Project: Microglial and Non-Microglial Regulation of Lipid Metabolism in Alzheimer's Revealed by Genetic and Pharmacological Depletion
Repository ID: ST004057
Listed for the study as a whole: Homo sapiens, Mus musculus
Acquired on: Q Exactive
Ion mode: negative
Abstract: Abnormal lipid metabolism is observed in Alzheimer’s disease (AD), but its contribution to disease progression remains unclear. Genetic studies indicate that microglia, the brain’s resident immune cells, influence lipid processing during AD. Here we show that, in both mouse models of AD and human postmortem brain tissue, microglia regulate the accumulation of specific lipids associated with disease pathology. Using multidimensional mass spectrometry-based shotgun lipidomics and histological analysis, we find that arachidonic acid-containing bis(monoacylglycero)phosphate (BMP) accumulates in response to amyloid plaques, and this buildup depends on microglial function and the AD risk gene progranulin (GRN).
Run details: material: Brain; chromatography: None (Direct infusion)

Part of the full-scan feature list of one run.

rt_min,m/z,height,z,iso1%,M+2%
0.99,771.527,4.5e5,-,-,-
0.99,906.629,4.5e5,1,60,-
0.99,500.959,4.4e5,-,-,-
0.99,878.598,4.2e5,1,64,-
0.99,986.912,4.1e5,1,20,-
0.99,810.518,3.8e5,-,-,-
0.99,786.523,3.8e5,-,-,-
0.99,954.922,3.5e5,-,-,-
0.99,837.618,3.5e5,-,-,-
0.99,862.604,3.4e5,-,-,-
0.99,857.513,3.3e5,1,56,16
0.99,728.556,3.3e5,-,-,-
0.99,854.930,3.3e5,1,17,-
0.99,567.432,3.3e5,-,-,-
0.99,524.275,3.3e5,-,-,-
0.99,659.535,2.9e5,1,37,-
0.99,700.524,2.8e5,-,-,-
0.99,852.500,2.7e5,1,53,-
0.99,865.649,2.7e5,-,-,-
0.99,762.561,2.6e5,-,-,-
0.99,603.509,2.5e5,-,-,-
0.99,782.485,2.5e5,1,51,46
0.99,725.449,2.4e5,-,-,-
0.99,742.535,2.3e5,-,-,-
0.99,836.632,2.1e5,-,-,-
0.99,716.519,2.1e5,-,-,-
0.99,788.517,2.1e5,1,50,-
0.99,613.081,2.0e5,-,-,-
0.99,704.941,2.0e5,-,-,-
0.99,681.470,2.0e5,-,-,-
0.99,825.574,1.9e5,-,-,-
0.99,884.532,1.9e5,-,-,-
0.99,744.551,1.9e5,1,68,-
0.99,728.979,1.8e5,-,-,-
0.99,846.553,1.8e5,1,70,-
0.99,599.065,1.8e5,1,38,-
0.99,808.499,1.7e5,-,-,-
0.99,816.571,1.7e5,-,-,-
0.99,738.503,1.7e5,1,39,-
0.99,780.527,1.7e5,-,-,-
0.99,773.528,1.6e5,-,-,-
0.99,886.602,1.6e5,-,-,-
0.99,821.541,1.6e5,-,-,-
0.99,863.634,1.6e5,-,-,-
0.99,778.953,1.5e5,-,-,-
0.99,905.617,1.5e5,-,-,-
0.99,737.065,1.5e5,-,-,-
0.99,814.548,1.5e5,-,-,-
0.99,780.950,1.5e5,-,-,-
0.99,777.561,1.4e5,-,-,-
0.99,812.512,1.4e5,-,-,-
0.99,544.314,1.4e5,-,-,-
0.99,720.953,1.3e5,-,-,-
0.99,804.933,1.3e5,-,-,-
0.99,679.503,1.3e5,1,47,-
0.99,587.047,1.3e5,-,-,-
0.99,843.546,1.3e5,-,-,-
0.99,770.931,1.2e5,-,-,-
0.99,763.548,1.2e5,-,-,-
0.99,792.525,1.2e5,-,-,-
0.99,530.298,1.1e5,-,-,-
0.99,779.574,1.1e5,-,-,-
0.99,672.979,1.1e5,-,-,-
0.99,581.117,1.1e5,-,-,-
0.99,828.483,1.1e5,-,-,-
0.99,882.525,1.1e5,-,-,-
0.99,816.607,1.0e5,-,-,-
0.99,585.050,1.0e5,-,-,-
0.99,793.595,1.0e5,-,-,-
0.99,681.063,9.7e4,-,-,-
0.99,936.915,9.5e4,-,-,-
0.99,788.939,8.8e4,-,-,-
0.99,742.936,8.6e4,-,-,-
0.99,567.101,8.3e4,-,-,-
0.99,619.284,8.2e4,-,-,-
0.99,881.513,8.2e4,-,-,-
0.99,850.567,8.1e4,-,-,-
1.00,627.097,1.5e5,-,-,-
1.00,767.515,9.6e4,-,-,-
1.01,688.945,9.2e4,-,-,-
1.02,724.445,3.9e5,-,-,-
1.02,824.570,3.9e5,-,-,-
1.02,680.437,2.6e5,-,-,-
1.02,772.524,2.3e5,-,-,-
1.02,920.842,1.8e5,-,-,-
1.02,811.521,1.8e5,1,48,-
1.02,987.836,1.8e5,-,-,-
1.02,629.488,1.6e5,-,-,-
1.02,760.510,1.3e5,-,-,-
1.02,654.968,9.3e4,-,-,-
1.02,565.104,9.1e4,-,-,-
1.03,862.649,1.8e6,-,-,-
1.03,826.511,9.7e5,1,53,29
1.03,796.557,5.5e5,1,58,-
1.03,836.614,5.4e5,-,-,-
1.03,602.506,4.7e5,-,-,-
1.03,723.514,3.4e5,1,25,-
1.03,711.433,3.2e5,-,-,-
1.03,883.529,3.2e5,-,-,-
1.03,649.039,3.1e5,-,-,-
